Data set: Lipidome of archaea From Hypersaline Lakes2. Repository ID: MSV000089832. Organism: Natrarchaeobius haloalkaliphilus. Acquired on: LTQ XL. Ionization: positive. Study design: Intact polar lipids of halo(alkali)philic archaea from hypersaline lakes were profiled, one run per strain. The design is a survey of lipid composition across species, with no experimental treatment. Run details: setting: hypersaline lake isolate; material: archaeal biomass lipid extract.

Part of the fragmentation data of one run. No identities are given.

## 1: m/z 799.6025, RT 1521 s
strong (>30%): 221.0994 265.2596 309.3074 341.3006 353.3569 385.2973 547.3794 711.6297 755.6255
medium (5-30%): 223.2209 342.3927 386.4601 397.3366 441.3040 459.3826 485.4144 548.5397 579.5450 605.3817 667.5611 712.6557 756.6152

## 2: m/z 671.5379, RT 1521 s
strong (>30%): 227.2286 257.2743 265.2809 301.2578 503.4213 583.4539 627.4610
medium (5-30%): 177.0811 221.0962 228.2437 309.2436 353.3170 397.2460 407.3919 415.2917 441.3798 451.4618 477.4868 495.4732 504.4440 539.5394 584.5309

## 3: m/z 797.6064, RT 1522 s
strong (>30%): 265.1828 309.2125 339.3007 353.3306 383.4091 397.4081 547.3661 709.4814 753.5294
medium (5-30%): 177.1680 221.2577 283.3363 337.3143 427.2455 441.2630 459.4255 485.3766 533.5652 548.3666 691.4778 754.5001 779.3853

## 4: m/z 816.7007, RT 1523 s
strong (>30%): 799.5889 800.6360
medium (5-30%): 547.4145 797.5880
weak (<5%): 177.1916 221.2505 265.2616 309.2031 341.3403 353.2134 397.3788 711.6265

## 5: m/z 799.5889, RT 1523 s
strong (>30%): 177.2085 221.2018 265.2220 309.3240 341.2184 353.3226 385.3098 397.2335 441.3227 547.4532 579.6823 711.6160 755.6929
medium (5-30%): 386.3687 485.3057 491.5043 535.5318 548.4963 623.5106 712.6419 756.6697 781.6077

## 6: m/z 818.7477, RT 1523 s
strong (>30%): 799.6337 800.5778
medium (5-30%): 385.2709 801.6035
weak (<5%): 177.1958 265.1810 309.2970 341.3013 353.3898 547.3370 548.4082 755.7184 802.6473

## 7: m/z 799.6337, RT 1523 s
strong (>30%): 177.1398 221.2203 265.2119 309.2853 341.2685 353.2729 385.2591 397.3312 441.2514 547.4324 711.6828 755.5901
medium (5-30%): 223.1742 386.3763 485.3635 503.4435 535.5588 548.4626 623.5360 667.7414 756.4971 781.5779

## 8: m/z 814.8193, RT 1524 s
strong (>30%): 797.6634 798.7938 799.6622
medium (5-30%): 177.1900 265.2969 547.4282
weak (<5%): 221.2746 247.1880 309.2060 341.3015 353.3546 385.3849 397.3338 441.2609 709.5712 753.4938

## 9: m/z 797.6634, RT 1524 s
strong (>30%): 177.2260 221.2692 265.2790 309.2604 339.2695 353.3323 383.3047 397.3052 547.3024 709.5126 753.5086
medium (5-30%): 311.2410 337.3163 340.3217 441.1564 459.4846 471.2285 485.5005 548.3640 577.4962 647.4368 665.6487

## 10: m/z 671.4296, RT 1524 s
strong (>30%): 177.1489 227.2322 257.2050 265.1954 301.2795 309.2404 503.4717 583.5240 627.4258
medium (5-30%): 161.1746 221.0940 228.2579 353.2635 397.3940 415.3968 441.3622 451.4521 485.4488 539.3561 584.5360 628.5050 653.3514

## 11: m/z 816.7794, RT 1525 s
strong (>30%): 797.6317 799.5647 800.5948
medium (5-30%): 309.2766 341.2985 353.3859 385.2184 547.4318 798.8304
weak (<5%): 177.1606 221.1065 265.2454 397.2876 441.2535 548.5080 711.6048 755.6945

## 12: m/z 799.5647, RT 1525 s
strong (>30%): 177.1723 221.2159 265.3109 309.2625 341.0814 353.2147 383.2461 385.3750 397.2960 547.4130 711.6752 755.5873
medium (5-30%): 297.2979 339.2023 441.3911 459.3394 485.3984 535.3836 667.6978 709.7525 753.7018 781.4749

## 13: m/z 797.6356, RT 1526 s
strong (>30%): 177.1636 221.2455 265.1734 309.2561 339.2929 353.2980 383.3238 547.3463 709.3823 753.4544
medium (5-30%): 397.3558 441.2692 459.4320 503.2990 529.3137 548.4384 577.6422 647.4020 665.4562 710.6559 754.6345 779.4293

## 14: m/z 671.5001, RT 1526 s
strong (>30%): 177.1609 227.2642 257.2400 265.2076 301.2337 309.2049 353.3623 503.3336 583.5209 627.5258
medium (5-30%): 161.2096 221.1507 397.3014 415.4499 441.3745 451.5222 459.4447 485.4235 504.4354 539.4728 565.3845 628.5617

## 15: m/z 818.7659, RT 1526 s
strong (>30%): 799.7210 800.6733
medium (5-30%): 385.3270 801.5992
weak (<5%): 221.2416 265.2916 309.2349 341.3347 353.2770 397.3796 547.4067 755.6245

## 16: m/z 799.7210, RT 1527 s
strong (>30%): 177.1623 221.1110 265.2328 309.3207 341.3133 353.4017 385.2274 441.3481 547.4584 711.5615 755.5640
medium (5-30%): 297.3696 386.3073 397.2272 491.5884 548.5628 579.5052 605.5324 667.7044 693.5177 712.5649 756.6583

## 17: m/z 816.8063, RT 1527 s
strong (>30%): 797.6304 798.6708 799.5844 800.6751
medium (5-30%): 265.1836 309.3687 341.1793 385.4058 547.4274
weak (<5%): 221.2031 353.2810 383.3966 397.2208 441.2449 485.4026 548.6027 709.6173 711.6022

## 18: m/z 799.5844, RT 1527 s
strong (>30%): 177.2025 221.2754 265.2302 309.2592 353.2901 383.3810 385.3251 397.4545 547.3604 711.6230
medium (5-30%): 297.3609 339.4206 341.4081 398.3752 441.3076 485.3508 548.3124 603.5814 709.5371 753.5533 754.6441 755.7273

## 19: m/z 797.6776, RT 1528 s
strong (>30%): 177.1635 265.2361 309.1746 339.3719 353.2764 383.2779 397.3421 547.3602 709.5943 753.5776
medium (5-30%): 221.1750 295.3657 327.2632 340.3736 485.2822 533.5084 548.4276 577.5007 665.6262 691.5486 754.6967 779.5424

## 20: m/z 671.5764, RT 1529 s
strong (>30%): 177.1512 221.2180 265.2132 301.2267 309.1726 353.3204 503.4019 583.3840 627.4682
medium (5-30%): 161.1503 397.3061 415.3594 441.4130 445.4302 451.3963 459.3056 495.4102 504.5417 539.4433 584.5375 628.5137 653.2991

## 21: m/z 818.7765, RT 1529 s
strong (>30%): 799.5815 800.6329
medium (5-30%): 385.3277 801.6319
weak (<5%): 177.1984 221.2005 265.1570 309.2623 341.3635 353.2119 397.2122 547.4072

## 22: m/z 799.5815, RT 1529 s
strong (>30%): 177.1770 265.2512 309.3050 341.2232 353.3304 385.2783 397.3005 441.3420 547.4073 667.5604 711.6171 755.4638
medium (5-30%): 221.1542 342.3206 386.4126 485.4045 491.5983 535.7303 548.4469 693.3022 712.7017 756.7158

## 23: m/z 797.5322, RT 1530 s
strong (>30%): 177.1455 221.1091 265.2858 309.2592 339.3704 353.2607 383.2769 397.3676 441.4156 547.4434 709.6359 753.5818
medium (5-30%): 471.6715 485.4744 489.4854 503.4420 533.6275 577.5483 665.6916 691.2685 710.7527 754.5997

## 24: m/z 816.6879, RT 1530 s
strong (>30%): 797.6650 798.6594 799.6437
medium (5-30%): 547.4221 800.6054
weak (<5%): 177.1203 221.2111 265.2176 309.2542 339.3133 341.3589 353.2598 383.4268 385.4454 397.3182 441.2610 709.6068 753.5027

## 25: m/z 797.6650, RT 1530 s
strong (>30%): 221.2534 265.2805 309.2383 339.3256 353.3077 397.4261 441.3937 547.3843 709.5768 753.5418
medium (5-30%): 275.2657 382.8716 503.4129 533.5195 548.5224 559.6361 577.5042 647.4085 665.4820 691.5259 710.5892 754.7311

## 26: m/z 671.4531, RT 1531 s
strong (>30%): 177.1480 227.2070 257.2793 301.2061 309.1913 503.4575 583.4529 627.5562
medium (5-30%): 221.2468 265.2190 302.2936 353.2603 397.4016 407.4183 415.2624 441.4551 445.4096 485.3489 504.4975 539.5528 565.2958 628.6594

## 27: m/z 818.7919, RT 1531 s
strong (>30%): 799.5457 800.5935
medium (5-30%): 801.6159
weak (<5%): 221.1610 265.1884 309.3334 341.2281 353.2777 385.1711 397.3075 547.4376 755.4833

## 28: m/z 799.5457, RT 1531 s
strong (>30%): 177.1627 221.1452 265.1725 309.2688 341.3234 353.3395 385.2478 397.3070 547.3602 711.5473 755.6564
medium (5-30%): 178.2030 266.2395 267.2636 441.2425 535.6086 548.3397 667.5497 693.4649 712.6243 756.6093 781.4290

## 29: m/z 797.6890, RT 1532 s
strong (>30%): 177.2018 265.2213 309.3449 339.3340 353.2507 383.2213 547.5204 709.6298 753.6136
medium (5-30%): 221.1211 397.3885 441.2626 459.2609 485.3974 515.4257 533.5004 548.5240 559.4880 577.4785 665.6415 710.6893 754.5690

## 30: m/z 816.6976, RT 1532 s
strong (>30%): 797.5566 798.6649 799.6700
medium (5-30%): 547.4359 800.6248
weak (<5%): 177.1190 221.1663 265.2648 309.2925 339.2723 353.2823 383.2956 397.2675 441.3988 753.5268

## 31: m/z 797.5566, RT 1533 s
strong (>30%): 177.1650 265.1656 309.2735 339.3547 353.2934 383.1870 547.4431 709.6676 753.6133
medium (5-30%): 221.2309 337.4199 340.2917 384.2105 397.1816 441.2891 485.3604 489.4576 548.5115 577.6451 710.7440 754.6806 779.4955

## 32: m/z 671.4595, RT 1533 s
strong (>30%): 227.2515 503.4756
medium (5-30%): 161.1676 177.1635 221.1386 265.1924 301.2670 309.2278 353.2723 397.3990 407.3664 441.3222 445.4653 451.3442 459.3765 495.5357 504.4665 539.5789 565.4606 583.4950 627.4471 628.6113

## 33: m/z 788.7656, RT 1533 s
strong (>30%): 771.5568 772.6019
medium (5-30%): 751.5622 752.5790
weak (<5%): 177.1914 265.2668 309.3077 313.3455 353.2894 357.2485 397.3860 406.3872 503.4562 547.3555 769.5778

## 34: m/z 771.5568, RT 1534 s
strong (>30%): 177.2218 265.1206 309.2502 313.3152 353.3446 357.2845 397.2532 547.4178 683.6688 727.4913
medium (5-30%): 221.1873 223.1442 441.4677 485.4333 503.4200 507.5775 551.5262 595.5959 639.5988 728.6065 751.4417 752.4703

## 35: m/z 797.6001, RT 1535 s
strong (>30%): 177.2227 221.1714 309.3630 339.3856 383.1775 547.4290 709.6050 753.6559
medium (5-30%): 265.1964 397.3519 441.3430 459.4975 489.4665 503.3840 529.4572 533.5939 548.4768 621.5911 665.4992 710.6765 754.5919 779.4348

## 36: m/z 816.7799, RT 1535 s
strong (>30%): 797.5649 798.6213
medium (5-30%): 547.4825 799.5651 800.6932
weak (<5%): 177.2269 221.1863 265.2687 309.2614 339.4023 353.2230 383.2481 397.2086 709.7048 753.5161

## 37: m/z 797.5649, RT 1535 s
strong (>30%): 177.1490 221.2258 265.2182 309.2508 339.2095 353.2724 383.2440 397.3785 547.3986 709.6154 753.5684
medium (5-30%): 441.4698 459.3784 485.4337 503.5095 529.3799 533.4924 548.4181 577.5783 621.6105 710.6301 754.5862

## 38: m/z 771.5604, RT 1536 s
strong (>30%): 177.1534 221.2375 265.2113 309.3326 313.3602 353.2339 357.2819 397.3044 547.4705 683.4601 727.6050
medium (5-30%): 441.4805 459.4240 485.2379 529.3873 548.4003 551.5640 577.3312 639.6345 684.4916 728.6553 751.5192

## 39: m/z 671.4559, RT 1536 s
strong (>30%): 227.2234 503.4400
medium (5-30%): 177.1691 221.1445 228.1572 257.2381 265.2657 301.3060 309.2973 353.2819 397.3839 415.3453 445.3484 451.4321 459.2497 504.4959 521.2014 539.4845 583.4665 584.6010 627.4849 628.5440

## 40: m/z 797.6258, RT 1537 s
strong (>30%): 177.1622 221.1569 265.2901 309.3647 339.3023 353.3079 383.3139 397.3769 441.4287 547.4161 709.6713 753.5941
medium (5-30%): 459.2805 485.4291 533.6367 548.5378 577.5612 665.6270 691.2847 710.6855 754.6061 779.6319

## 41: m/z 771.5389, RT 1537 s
strong (>30%): 177.1933 221.1255 265.2823 309.2698 313.3557 353.2837 357.3241 547.4260 683.4899 727.6194
medium (5-30%): 397.2990 401.0226 441.3828 459.3411 485.4597 507.5286 548.5036 595.4587 639.5875 665.5089 684.5887 728.6710

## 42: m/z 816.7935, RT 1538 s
strong (>30%): 797.6743 798.6730
medium (5-30%): 799.6602
weak (<5%): 177.1657 221.2195 265.2231 309.2382 339.2491 353.3384 397.3773 441.2556 547.4099 753.5975 800.7117

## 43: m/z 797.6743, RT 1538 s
strong (>30%): 177.1178 221.2531 265.2429 309.1592 339.4077 353.3723 383.3442 397.2789 547.3778 709.5494 753.5654
medium (5-30%): 295.3495 311.3083 441.3643 485.4564 515.5941 529.4304 548.4907 621.5731 665.4089 710.7516 754.6704

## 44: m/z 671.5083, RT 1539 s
strong (>30%): 227.2408
medium (5-30%): 177.2206 221.1926 257.2911 265.1162 301.3271 309.2262 353.2590 397.3354 445.3299 503.4005 583.5247 627.3951
weak (<5%): 359.3274 415.3827 441.3777 485.5056 495.4931 504.5083 539.4926 628.5498 653.5590

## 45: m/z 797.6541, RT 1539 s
strong (>30%): 265.2682 309.3099 339.2991 353.3193 383.2628 547.4039 709.6206 753.5983
medium (5-30%): 177.1822 221.1320 397.2496 441.4403 459.3491 485.4266 515.5995 533.6202 548.5029 577.6107 621.4517 665.4944 710.6253 754.7052

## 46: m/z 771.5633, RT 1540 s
strong (>30%): 177.2259 221.2546 265.1833 309.2711 313.3007 353.2796 357.2982 397.3376 547.4841 683.6634 727.5272
medium (5-30%): 223.2575 358.3788 441.2761 485.2260 507.5609 548.5222 551.6634 639.4156 684.6213 728.6310 753.4326

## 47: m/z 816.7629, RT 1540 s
strong (>30%): 797.5877 798.6668
medium (5-30%): 547.3947 799.6762 800.7533
weak (<5%): 221.1317 265.2823 309.2997 339.2696 353.1985 383.3126 441.3385 753.6005

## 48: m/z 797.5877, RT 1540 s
strong (>30%): 177.2260 265.2822 309.3206 339.2285 353.2947 383.2489 547.4073 709.6551 753.5519
medium (5-30%): 221.1042 239.2578 340.2783 384.3613 397.2292 441.4031 485.4439 533.6327 548.4503 577.4807 665.5750 710.5898 754.5574

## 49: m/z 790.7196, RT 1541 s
strong (>30%): 771.5895 772.6474
medium (5-30%): 406.4566 773.6156
weak (<5%): 177.1826 221.1000 265.2394 309.2684 313.3410 353.2008 357.3748 397.2869 547.4734 727.6207

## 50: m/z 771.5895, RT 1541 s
strong (>30%): 177.1962 265.2408 309.2069 313.3107 353.3074 357.2798 397.2254 547.4304 683.4520 727.5574
medium (5-30%): 221.1870 314.3201 441.4696 459.3798 463.5637 485.3517 507.5596 548.4492 551.4717 639.4739 684.5389 728.6266

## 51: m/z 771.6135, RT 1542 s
strong (>30%): 177.2061 221.2589 265.1818 309.2946 353.3377 357.2756 397.3632 547.4020 683.6558 727.6813
medium (5-30%): 267.2506 358.2491 441.3253 485.4653 503.5213 507.5934 548.4460 551.6693 639.5668 684.6036 728.7291 753.2311

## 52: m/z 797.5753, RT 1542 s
strong (>30%): 177.1452 221.1949 265.1288 309.1682 339.3018 353.2255 383.3069 547.3660 709.5743 753.6092
medium (5-30%): 397.3461 441.3917 459.3306 503.5235 515.3770 533.5331 548.4427 577.5272 621.5543 647.6849 665.6723 754.6345

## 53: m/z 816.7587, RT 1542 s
strong (>30%): 797.6168 798.6390
medium (5-30%): 799.6299 800.5943
weak (<5%): 177.1392 265.3156 309.2982 339.3013 353.2271 383.3229 397.3698 547.4694 709.5258 753.5775

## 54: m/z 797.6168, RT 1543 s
strong (>30%): 221.1362 265.2404 309.2964 339.3218 353.3096 383.3073 547.4738 709.7401 753.6247
medium (5-30%): 337.3862 397.3544 441.3621 485.4547 489.5839 529.3531 533.6142 548.5609 577.5205 603.5710 665.6982 691.5884 710.6661

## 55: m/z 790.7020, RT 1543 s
strong (>30%): 771.5947 772.6346
medium (5-30%): 773.5575
weak (<5%): 177.1333 221.2160 265.2219 309.2999 353.2443 357.3500 397.3847 547.3588 683.6038 727.6911 774.5449

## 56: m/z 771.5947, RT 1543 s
strong (>30%): 177.1503 221.2537 265.2525 309.2395 313.3544 353.3137 397.3553 547.3852 683.5604 727.6140
medium (5-30%): 223.2404 269.2039 356.8449 441.3800 485.2176 507.5441 548.4294 595.5855 639.6003 684.6469 728.7497 753.3226

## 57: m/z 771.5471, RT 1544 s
strong (>30%): 265.2849 309.2747 313.2977 353.3319 357.2085 397.2188 547.4264 683.7094 727.5161
medium (5-30%): 221.2528 358.3494 441.2997 463.5460 485.3741 507.6163 529.5467 548.5600 551.5676 639.5753 665.3351 684.6114 728.5833

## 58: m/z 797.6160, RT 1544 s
strong (>30%): 177.1770 265.2612 309.3514 339.2815 383.3518 547.4333 709.6542 753.5661
medium (5-30%): 221.0888 337.4134 353.3309 397.3007 441.2883 485.3613 529.3128 533.5971 548.5226 577.5778 665.6279 691.3152 710.5972 754.5419

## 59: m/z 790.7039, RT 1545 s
strong (>30%): 771.5261 772.5784
medium (5-30%): 357.2656 547.4618 773.6341
weak (<5%): 221.1989 265.1375 309.3220 313.2805 353.3251 397.2588 406.4003 683.7007 727.6208 774.7203

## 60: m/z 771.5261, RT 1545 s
strong (>30%): 309.2525 313.3309 353.2412 357.2985 547.4086 683.5485 727.5682
medium (5-30%): 177.1737 221.2036 265.2367 358.3824 397.4090 441.4561 463.4974 485.3535 507.3768 529.4118 548.4887 551.4391 639.6453 665.5522 728.7387

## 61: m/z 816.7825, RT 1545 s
strong (>30%): 797.6790 798.6953
medium (5-30%): 547.4548 799.7150
weak (<5%): 221.1838 265.2407 309.1768 339.3678 353.3209 383.2908 397.2850 441.3012 709.5536 800.7074

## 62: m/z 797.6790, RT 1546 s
strong (>30%): 177.2242 221.1787 265.1773 309.2166 339.2759 353.3262 383.2704 547.3810 709.5330 753.6311
medium (5-30%): 337.4127 397.4098 441.2974 489.3989 529.2659 533.5183 548.5118 577.5643 665.6862 691.4821 710.4615 754.7136

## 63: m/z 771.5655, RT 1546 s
strong (>30%): 177.1643 221.1662 265.2361 309.3482 313.2657 353.1941 357.3115 547.3917 683.4910 727.6119
medium (5-30%): 358.3629 397.4151 441.3497 463.5148 485.2446 503.4726 507.4789 548.4473 551.5322 639.6223 684.6252 728.7038
